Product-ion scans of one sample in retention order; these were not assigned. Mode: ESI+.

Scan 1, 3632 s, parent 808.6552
MAJOR, 25-100% | 646.635,628.615
MINOR, 0-25% | 630.673,629.281,616.665

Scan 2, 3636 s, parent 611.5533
MAJOR, 25-100% | 356.065,355.065,286.006,285.006,221.081,131.068,123.115,109.100,97.100,95.084
MINOR, 0-25% | 300.057,299.057,284.262,283.259,281.047,239.233,239.092,222.082,149.079,149.043,137.130,111.115

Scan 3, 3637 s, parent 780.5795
MAJOR, 25-100% | 389.300
MINOR, 0-25% | 392.287,294.312,135.115,121.099,95.084,93.069

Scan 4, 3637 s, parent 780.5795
MAJOR, 25-100% | 392.251,389.297
MINOR, 0-25% | 762.597,392.875

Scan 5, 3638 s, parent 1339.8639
MAJOR, 25-100% | 1339.855,1322.107,1310.179
MINOR, 0-25% | 1335.623,1322.804,1294.392,1279.181,1275.158,1252.068,1209.872,1198.992,1177.740,1082.718,1053.649,976.697,974.691,973.380,935.733,841.491,824.712,428.253,392.425

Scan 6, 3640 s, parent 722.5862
MAJOR, 25-100% | 184.071
MINOR, 0-25% | 722.588,186.075,185.074

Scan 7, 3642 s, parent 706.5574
MAJOR, 25-100% | 693.894,650.457,561.632,523.449,456.235,392.320,357.026,158.047
MINOR, 0-25% | 701.200,393.795,349.318

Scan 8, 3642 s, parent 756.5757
MAJOR, 25-100% | 697.505,184.070
MINOR, 0-25% | 756.579,615.561,551.535,393.292,390.270,367.315,365.290,364.288,363.284,339.282,146.980

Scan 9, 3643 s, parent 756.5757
MAJOR, 25-100% | 738.951,697.600,695.777,659.522,633.767,587.503,460.343,392.383
MINOR, 0-25% | 726.993,698.508,489.524,183.939

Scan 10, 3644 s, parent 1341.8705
MAJOR, 25-100% | 1323.980,1323.344,1179.717
MINOR, 0-25% | 1324.663,1313.110,1305.914,1286.076,1260.412,1151.844,1135.378,1121.110,1040.644,959.844,864.560,822.973,783.645,767.471,706.197,646.574,634.758,606.361,570.715

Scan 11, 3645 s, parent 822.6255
MAJOR, 25-100% | 184.035
MINOR, 0-25% | 763.621,762.658,681.703,554.464

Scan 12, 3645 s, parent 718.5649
MAJOR, 25-100% | 184.073
MINOR, 0-25% | 685.384,545.518,483.302,267.176

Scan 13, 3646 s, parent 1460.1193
MAJOR, 25-100% | 730.619
MINOR, 0-25% | 1319.097,980.934,952.834,729.769,712.654,589.654,392.325,367.379,364.248,339.224

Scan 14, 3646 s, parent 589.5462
MAJOR, 25-100% | 307.295,279.264,149.130,135.115,123.115,121.100,109.100,107.084,97.100,97.064,95.084,93.069
MINOR, 0-25% | 571.537,265.249,250.252,247.239,163.146,151.146,137.130,111.115,111.079,91.053

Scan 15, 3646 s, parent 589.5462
MAJOR, 25-100% | 572.810,571.717,544.717,489.364,384.366,339.380,313.357,307.249,279.322,252.301
MINOR, 0-25% | 570.541,426.943,368.324,356.430,338.330,315.290,275.286,273.270,251.208,201.196,177.063,135.024

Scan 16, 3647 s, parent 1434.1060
MAJOR, 25-100% | 730.596,704.647,392.321
MINOR, 0-25% | 980.921,955.046,952.969,926.936,732.746,589.761,563.670,364.358,339.378

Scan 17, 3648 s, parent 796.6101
MAJOR, 25-100% | 737.519,183.987
MINOR, 0-25% | 778.749,616.501,615.885,510.786,264.236

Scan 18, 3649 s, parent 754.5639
MAJOR, 25-100% | 392.287,363.284
MINOR, 0-25% | 710.508,391.315,294.312,271.238,205.192,164.006,159.114,145.099,135.115,131.084,129.053,123.115,121.100,120.964,119.084,109.100,107.084,97.064,95.084,93.069

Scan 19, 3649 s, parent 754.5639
MAJOR, 25-100% | 392.296,363.283
MINOR, 0-25% | 736.606,711.551,710.570,613.606,364.232

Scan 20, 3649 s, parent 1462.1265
MAJOR, 25-100% | 732.604,731.621,730.598,590.599,393.260
MINOR, 0-25% | 982.937,981.828,954.994,954.154,953.179,741.231,713.595,591.616,589.652,394.446,392.363,368.327,367.374,365.323,364.166,340.373,339.239

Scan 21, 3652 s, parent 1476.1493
MAJOR, 25-100% | 747.757,746.546,731.678,705.662,606.648,605.728
MINOR, 0-25% | 1418.317,1082.905,997.851,955.931,787.006,773.809,772.638,730.718,719.529,718.588,717.700,704.724,676.685,632.640,605.100,340.391

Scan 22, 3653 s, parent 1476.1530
MAJOR, 25-100% | 746.666,730.611,605.591
MINOR, 0-25% | 1331.734,996.889,968.916,956.815,955.931,927.692,772.725,745.526,744.753,732.710,729.426,718.580,704.833,392.468,367.253,339.397

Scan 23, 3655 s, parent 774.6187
MAJOR, 25-100% | 184.041
MINOR, 0-25% | 774.607,505.413,186.037,185.022

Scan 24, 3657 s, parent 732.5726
MAJOR, 25-100% | 341.291,340.288,339.284,184.070
MINOR, 0-25% | 394.292,393.290,392.286,369.322,368.318,367.316,365.258,295.314,294.311,135.115,121.099,109.100,97.100,95.084

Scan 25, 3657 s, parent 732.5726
MAJOR, 25-100% | 714.566,591.568,394.258,393.278,392.274
MINOR, 0-25% | 713.594,369.329,368.289,367.346,366.227,365.274,364.255,341.265,340.252,339.265,184.024

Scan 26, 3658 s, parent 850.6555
MAJOR, 25-100% | 184.050
MINOR, 0-25% | 791.547,790.384,761.646,668.672,667.737,600.727,524.296,520.361,185.032

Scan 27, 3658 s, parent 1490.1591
MAJOR, 25-100% | 772.806,746.599,744.686,718.644
MINOR, 0-25% | 1431.234,956.290,929.673,927.749,901.757,786.711,773.728,772.185,770.432,769.650,760.628,759.296,758.619,743.690,742.755,732.618,720.820,478.304

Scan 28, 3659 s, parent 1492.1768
MAJOR, 25-100% | 772.657,746.639,720.741
MINOR, 0-25% | 1433.252,955.823,929.828,786.741,774.725,773.721,760.745,748.667,747.723,745.835,744.707,734.681,719.677,718.579

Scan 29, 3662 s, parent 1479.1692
MAJOR, 25-100% | 1461.140,1419.135,774.829,772.760,760.606,747.675,746.713,734.628,732.692,721.678,720.733,719.699,718.528,706.621
MINOR, 0-25% | 927.773,817.586,773.810,761.866,759.640,758.898,733.498,692.843

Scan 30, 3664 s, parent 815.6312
MAJOR, 25-100% | 184.001
MINOR, 0-25% | 797.768,185.021

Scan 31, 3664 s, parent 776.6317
MAJOR, 25-100% | 184.071
MINOR, 0-25% | 186.075,185.074

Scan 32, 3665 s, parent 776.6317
MAJOR, 25-100% | 185.014,184.020
MINOR, 0-25% | 733.512,652.744,186.045

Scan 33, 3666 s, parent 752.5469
MAJOR, 25-100% | 709.505,307.295,186.075,185.074,184.071,164.006,120.965
MINOR, 0-25% | 611.529,589.547,445.263,441.232,361.269,187.079,149.130,145.996,135.115,121.100,109.100,107.084,97.100,97.064,95.084

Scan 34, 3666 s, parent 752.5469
MAJOR, 25-100% | 709.581
MINOR, 0-25% | 710.575,629.748,611.742,459.245,441.404,414.359,186.006,185.107,184.018

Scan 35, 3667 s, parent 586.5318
MAJOR, 25-100% | 568.503,565.283,541.458,529.663,497.749,460.479,452.326,450.445,216.113
MINOR, 0-25% | 415.293,308.136

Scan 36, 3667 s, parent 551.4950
MAJOR, 25-100% | 551.495,239.233,109.100,95.084
MINOR, 0-25% | 495.259,221.223,184.070,165.162,151.146,137.131,125.131,123.115,111.115,97.100

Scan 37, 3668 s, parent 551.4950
MAJOR, 25-100% | 495.385
MINOR, 0-25% | 496.350,249.266,239.260,125.122

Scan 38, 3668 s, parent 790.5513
MAJOR, 25-100% | 731.653,464.560,463.165,280.768,184.039
MINOR, 0-25% | 690.292,444.862

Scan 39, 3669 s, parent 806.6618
MAJOR, 25-100% | 415.314,184.070
MINOR, 0-25% | 677.125,665.563,510.273,427.341,424.091,418.305,417.325,405.843,392.289,389.298,372.456,361.269,294.310,217.179,186.074,185.074,106.867,97.929,95.084,93.069

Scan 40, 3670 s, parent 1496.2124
MAJOR, 25-100% | 748.649
MINOR, 0-25% | 931.721,763.666,762.645,761.743,750.698,749.645,747.743,746.691

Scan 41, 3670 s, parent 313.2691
MAJOR, 25-100% | 313.269,95.084
MINOR, 0-25% | 257.244,239.233,221.223,201.182,187.168,165.161,159.137,151.146,145.120,137.131,131.105,125.130,123.115,117.090,111.115,109.100,103.074,97.100

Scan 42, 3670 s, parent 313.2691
MAJOR, 25-100% | 257.297,239.269
MINOR, 0-25% | 221.277,201.214,173.189,167.068,137.160,123.151,97.133

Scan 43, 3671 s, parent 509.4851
MAJOR, 25-100% | 123.115,109.100,104.106,97.100,95.084
MINOR, 0-25% | 269.245,268.774,229.213,211.202,184.070,170.811,151.145,150.824,143.938,137.131,111.115,106.897,102.009,99.116

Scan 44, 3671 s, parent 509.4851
MAJOR, 25-100% | 496.271,397.227,383.128,171.071

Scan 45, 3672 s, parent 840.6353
MAJOR, 25-100% | 184.087
MINOR, 0-25% | 823.365,794.585,758.762,655.619,572.268,547.327,518.354,517.263,489.439,429.452

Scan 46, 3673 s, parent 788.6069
MAJOR, 25-100% | 184.049
MINOR, 0-25% | 729.756,642.604,603.534,524.304,500.475,198.054

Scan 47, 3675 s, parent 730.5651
MAJOR, 25-100% | 339.284
MINOR, 0-25% | 392.287,367.315,294.311,265.249,135.115,95.084

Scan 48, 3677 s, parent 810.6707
MAJOR, 25-100% | 648.731,630.628,629.651
MINOR, 0-25% | 792.671,751.778,647.649,646.632,632.716,631.626,628.685,618.757

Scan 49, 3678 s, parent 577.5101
MAJOR, 25-100% | 577.510,109.100,95.084
MINOR, 0-25% | 313.269,265.249,247.239,239.233,221.223,165.161,163.146,151.146,149.130,137.131,135.115,125.131,123.115,121.099,111.115,107.084,99.079,97.100,93.069

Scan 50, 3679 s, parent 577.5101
MAJOR, 25-100% | 266.146,265.314
MINOR, 0-25% | 559.195,494.080,454.358,416.420,247.232,240.236,237.194,121.088

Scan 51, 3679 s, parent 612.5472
MAJOR, 25-100% | 265.268,264.265
MINOR, 0-25% | 95.084

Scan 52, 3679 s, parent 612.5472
MAJOR, 25-100% | 596.591,578.568,265.263,264.256
MINOR, 0-25% | 595.658,359.295,357.988,357.181,356.197,340.259,339.398,314.317,313.365

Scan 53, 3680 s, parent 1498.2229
MAJOR, 25-100% | 749.658,748.681
MINOR, 0-25% | 1438.343,932.775,931.920,763.720,762.716,750.670

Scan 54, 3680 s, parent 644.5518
MAJOR, 25-100% | 626.665,401.470,315.337,280.295
MINOR, 0-25% | 639.501,617.271,614.541,584.679,547.692,502.583,444.709,391.353,382.890,373.398,353.868,263.263

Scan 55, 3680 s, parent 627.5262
MAJOR, 25-100% | 627.524,311.232,293.222
MINOR, 0-25% | 385.269,329.243,283.238,269.222,227.176,215.176,213.160,211.145,201.161,199.145,185.130,175.145,171.114,161.130,133.100,131.084,121.099,109.100,95.084

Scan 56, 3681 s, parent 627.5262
MAJOR, 25-100% | 609.626,341.325,311.334
MINOR, 0-25% | 625.282,571.784,535.461,531.174,518.097,509.803,423.461,393.352,365.340,339.390,317.346,313.263,293.223,283.354,271.298,265.333,264.268,262.192,131.025

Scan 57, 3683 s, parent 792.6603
MAJOR, 25-100% | 265.268,264.265
MINOR, 0-25% | 631.611,615.618,613.602,283.278,282.275,253.268,252.265

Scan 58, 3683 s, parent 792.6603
MAJOR, 25-100% | 631.688,613.677,264.254
MINOR, 0-25% | 630.723,615.773,614.562,612.683,601.679,265.261

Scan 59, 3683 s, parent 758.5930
MAJOR, 25-100% | 184.032
MINOR, 0-25% | 750.638,725.731,720.988,634.668,617.767,518.689,490.472,448.315,389.441

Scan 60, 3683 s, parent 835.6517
MAJOR, 25-100% | 776.581,652.591
MINOR, 0-25% | 835.656,146.980

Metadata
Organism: Homo sapiens
Acquired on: LTQ Orbitrap Velos
Study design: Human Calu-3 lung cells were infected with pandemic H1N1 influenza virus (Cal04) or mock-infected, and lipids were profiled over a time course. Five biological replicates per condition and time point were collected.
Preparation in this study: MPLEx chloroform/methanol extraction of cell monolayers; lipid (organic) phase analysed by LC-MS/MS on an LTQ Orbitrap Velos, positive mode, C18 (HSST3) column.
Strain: Calu-3
Method: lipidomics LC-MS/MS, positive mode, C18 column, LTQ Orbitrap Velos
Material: cultured lung cells, lipid extract
Time: 36 h
Extract: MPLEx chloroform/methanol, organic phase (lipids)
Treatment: pandemic H1N1 influenza virus (Cal04)
Data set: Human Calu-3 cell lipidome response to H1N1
